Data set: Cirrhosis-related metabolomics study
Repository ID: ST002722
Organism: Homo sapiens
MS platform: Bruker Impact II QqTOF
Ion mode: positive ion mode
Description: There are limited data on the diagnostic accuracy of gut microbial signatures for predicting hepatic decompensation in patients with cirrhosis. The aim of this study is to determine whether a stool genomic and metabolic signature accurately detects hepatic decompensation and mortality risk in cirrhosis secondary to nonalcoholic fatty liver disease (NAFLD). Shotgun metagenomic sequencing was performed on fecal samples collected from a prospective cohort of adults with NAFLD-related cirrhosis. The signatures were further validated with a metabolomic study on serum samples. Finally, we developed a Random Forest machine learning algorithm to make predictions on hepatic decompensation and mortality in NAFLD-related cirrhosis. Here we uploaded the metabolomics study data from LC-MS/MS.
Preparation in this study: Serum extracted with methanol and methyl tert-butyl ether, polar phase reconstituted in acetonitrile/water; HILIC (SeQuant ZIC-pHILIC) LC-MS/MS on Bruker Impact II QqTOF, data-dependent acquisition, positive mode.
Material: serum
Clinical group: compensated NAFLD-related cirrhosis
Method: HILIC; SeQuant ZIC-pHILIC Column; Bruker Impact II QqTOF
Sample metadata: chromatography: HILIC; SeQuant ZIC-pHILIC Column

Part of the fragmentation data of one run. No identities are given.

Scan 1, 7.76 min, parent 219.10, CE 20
+++ 25-100% | 84.05

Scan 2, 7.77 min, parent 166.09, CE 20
+++ 25-100% | 120.08

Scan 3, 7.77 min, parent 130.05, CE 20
+++ 25-100% | 84.05
++ 5-25% | 130.05
+ 0-5% | 85.05

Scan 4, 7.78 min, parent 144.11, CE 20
+++ 25-100% | 144.11
++ 5-25% | 84.05 / 130.05 / 84.08
+ 0-5% | 98.10 / 102.06

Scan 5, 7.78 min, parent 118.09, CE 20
+++ 25-100% | 118.09
++ 5-25% | 72.08

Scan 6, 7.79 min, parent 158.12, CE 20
+++ 25-100% | 158.12
++ 5-25% | 98.10
+ 0-5% | 102.06 / 67.06 / 95.05 / 72.05

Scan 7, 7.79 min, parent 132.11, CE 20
+++ 25-100% | 84.05
++ 5-25% | 85.05 / 132.11 / 130.06
+ 0-5% | 73.07

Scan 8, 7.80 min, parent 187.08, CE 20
+++ 25-100% | 84.05 / 130.05
++ 5-25% | 76.04

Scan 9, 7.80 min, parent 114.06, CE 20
+++ 25-100% | 70.07 / 114.07

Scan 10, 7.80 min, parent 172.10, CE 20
+++ 25-100% | 114.06 / 68.05

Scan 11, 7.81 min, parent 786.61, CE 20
+++ 25-100% | 184.08 / 786.61 / 784.59

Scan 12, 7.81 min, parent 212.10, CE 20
+++ 25-100% | 212.10

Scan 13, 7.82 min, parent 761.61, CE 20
+++ 25-100% | 184.08 / 759.58 / 758.58
++ 5-25% | 761.60 / 185.08

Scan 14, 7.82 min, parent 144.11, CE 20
+++ 25-100% | 144.11
++ 5-25% | 84.08
+ 0-5% | 102.06 / 84.05 / 72.08 / 98.10 / 130.06 / 71.08 / 99.05

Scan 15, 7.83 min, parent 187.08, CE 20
+++ 25-100% | 84.05 / 130.05
++ 5-25% | 76.04

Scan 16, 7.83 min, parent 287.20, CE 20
+++ 25-100% | 144.11
++ 5-25% | 145.11 / 287.20

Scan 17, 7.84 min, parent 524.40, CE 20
+++ 25-100% | 524.38 / 184.08 / 104.11 / 522.36
++ 5-25% | 506.37
+ 0-5% | 185.08 / 105.12 / 86.10

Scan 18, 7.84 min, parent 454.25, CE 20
+++ 25-100% | 337.28 / 155.02 / 339.30 / 419.26 / 417.25 / 338.28 / 263.24 / 173.03 / 98.99
++ 5-25% | 421.28 / 121.07 / 95.09 / 454.25 / 81.07 / 341.31 / 340.30 / 245.23 / 109.11 / 420.27 / 418.25 / 121.11 / 265.26

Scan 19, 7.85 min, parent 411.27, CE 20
+++ 25-100% | 313.28 / 281.11 / 393.25 / 162.05 / 136.07 / 155.02

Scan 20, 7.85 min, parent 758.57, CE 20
+++ 25-100% | 184.08 / 758.58

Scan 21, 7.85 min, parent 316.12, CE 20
+++ 25-100% | 187.08 / 84.05
++ 5-25% | 76.04 / 130.05

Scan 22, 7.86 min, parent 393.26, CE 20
+++ 25-100% | 155.02

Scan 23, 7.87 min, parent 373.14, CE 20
+++ 25-100% | 187.08

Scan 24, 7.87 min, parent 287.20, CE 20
+++ 25-100% | 144.11
++ 5-25% | 145.11
+ 0-5% | 287.20

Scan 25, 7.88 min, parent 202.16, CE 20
+++ 25-100% | 144.11
++ 5-25% | 84.05 / 187.08 / 145.11
+ 0-5% | 76.04

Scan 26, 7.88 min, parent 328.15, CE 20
+++ 25-100% | 166.09 / 120.09 / 162.10 / 328.15 / 310.14

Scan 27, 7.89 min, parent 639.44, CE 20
+++ 25-100% | 496.34 / 639.45

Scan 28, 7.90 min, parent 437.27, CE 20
+++ 25-100% | 155.02 / 337.28

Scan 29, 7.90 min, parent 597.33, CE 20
+++ 25-100% | 393.25 / 313.28 / 187.08

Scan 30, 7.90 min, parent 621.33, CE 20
+++ 25-100% | 337.28
